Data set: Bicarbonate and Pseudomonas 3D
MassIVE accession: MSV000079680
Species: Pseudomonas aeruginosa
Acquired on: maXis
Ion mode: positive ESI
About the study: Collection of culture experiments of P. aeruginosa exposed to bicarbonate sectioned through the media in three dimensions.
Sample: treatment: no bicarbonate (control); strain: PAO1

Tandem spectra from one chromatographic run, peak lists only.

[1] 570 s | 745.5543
pk 151.143 0.13
pk 184.076 0.64
pk 191.177 0.13
pk 265.250 0.29
pk 389.298 0.17
pk 389.325 0.17
pk 403.316 0.17
pk 411.482 0.13
pk 580.528 0.13
pk 603.533 1.00
pk 604.544 0.59
pk 605.544 0.24
pk 607.364 0.13
pk 741.588 0.13

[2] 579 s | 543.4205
pk 103.061 0.11
pk 121.017 0.13
pk 124.091 0.22
pk 129.053 0.11
pk 156.065 0.11
pk 165.161 0.11
pk 166.097 0.10
pk 173.130 0.11
pk 180.980 0.11
pk 252.270 0.10
pk 264.268 0.33
pk 377.308 0.12
pk 499.246 0.10
pk 543.421 1.00

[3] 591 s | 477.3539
pk 95.087 0.62
pk 100.041 0.67
pk 124.088 0.70
pk 138.146 0.61
pk 249.224 0.74
pk 256.266 0.86
pk 256.299 0.64
pk 263.242 0.58
pk 279.225 0.62
pk 284.290 0.78
pk 375.249 0.58
pk 431.390 0.73
pk 475.331 0.73
pk 475.380 1.00

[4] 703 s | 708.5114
pk 161.086 0.18
pk 184.892 0.14
pk 260.164 0.44
pk 495.269 0.50
pk 496.267 0.22
pk 551.328 0.88
pk 552.332 0.18
pk 553.336 0.22
pk 607.300 0.13
pk 607.390 0.67
pk 608.396 0.34
pk 663.448 1.00
pk 664.452 0.41
pk 705.516 0.13

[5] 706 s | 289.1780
pk 119.087 0.09
pk 124.087 0.16
pk 137.101 0.09
pk 146.057 0.14
pk 147.071 0.22
pk 148.084 0.13
pk 174.052 0.10
pk 175.063 1.00
pk 176.066 0.38
pk 186.054 0.21
pk 187.060 0.13
pk 188.070 0.55
pk 189.077 0.15
pk 202.093 0.11

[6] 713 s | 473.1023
pk 116.053 0.26
pk 128.146 0.33
pk 149.014 0.19
pk 172.116 1.00
pk 173.117 0.31
pk 186.075 0.18
pk 199.146 0.16
pk 286.039 0.17
pk 301.173 0.17
pk 413.244 0.18
pk 471.097 0.27
pk 471.342 0.34
pk 471.417 0.58
pk 473.102 0.58

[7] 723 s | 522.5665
pk 86.060 0.66
pk 95.079 0.52
pk 130.092 0.50
pk 191.031 0.68
pk 260.161 0.56
pk 270.276 0.55
pk 270.312 0.80
pk 282.321 1.00
pk 284.295 0.86
pk 290.961 0.54
pk 381.345 0.75
pk 486.317 0.55
pk 506.563 0.85
pk 520.583 0.52

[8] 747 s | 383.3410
pk 95.083 0.04
pk 106.066 0.05
pk 116.046 0.04
pk 149.136 0.04
pk 158.082 0.07
pk 159.096 0.12
pk 171.089 0.08
pk 172.099 0.06
pk 185.108 0.07
pk 219.122 0.04
pk 238.874 0.05
pk 325.270 0.04
pk 381.795 0.04
pk 383.342 1.00

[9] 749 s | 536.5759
pk 112.083 0.17
pk 150.121 0.12
pk 157.032 0.13
pk 175.013 0.12
pk 254.293 0.14
pk 268.292 0.12
pk 298.245 0.14
pk 305.275 0.13
pk 313.210 0.13
pk 415.049 0.13
pk 495.424 0.13
pk 503.483 0.14
pk 534.454 0.13
pk 536.578 1.00

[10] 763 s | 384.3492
pk 80.948 0.49
pk 101.075 0.41
pk 106.068 0.46
pk 108.052 0.43
pk 121.098 0.41
pk 128.109 0.51
pk 165.161 0.55
pk 175.801 0.42
pk 223.205 0.44
pk 247.210 0.55
pk 289.259 0.43
pk 321.283 0.45
pk 382.447 1.00
pk 384.344 0.93

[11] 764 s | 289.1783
pk 107.060 0.07
pk 124.088 0.22
pk 130.066 0.09
pk 146.060 0.09
pk 147.069 0.28
pk 165.121 0.07
pk 175.061 1.00
pk 176.066 0.08
pk 177.068 0.08
pk 186.052 0.12
pk 187.058 0.11
pk 188.069 0.37
pk 189.074 0.10
pk 287.182 0.12

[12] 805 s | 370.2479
pk 73.049 0.08
pk 124.087 1.00
pk 125.088 0.19
pk 148.089 0.19
pk 148.940 0.07
pk 165.121 0.08
pk 189.110 0.13
pk 212.856 0.08
pk 247.172 0.07
pk 264.921 0.08
pk 268.262 0.11
pk 271.166 0.13
pk 331.854 0.07
pk 365.300 0.09

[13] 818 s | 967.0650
pk 147.944 0.16
pk 159.978 0.18
pk 290.924 0.17
pk 303.181 0.15
pk 657.130 0.16
pk 696.626 0.15
pk 769.269 0.22
pk 821.532 0.23
pk 835.970 0.17
pk 838.126 0.15
pk 922.010 1.00
pk 923.017 0.29
pk 924.039 0.27
pk 926.336 0.26
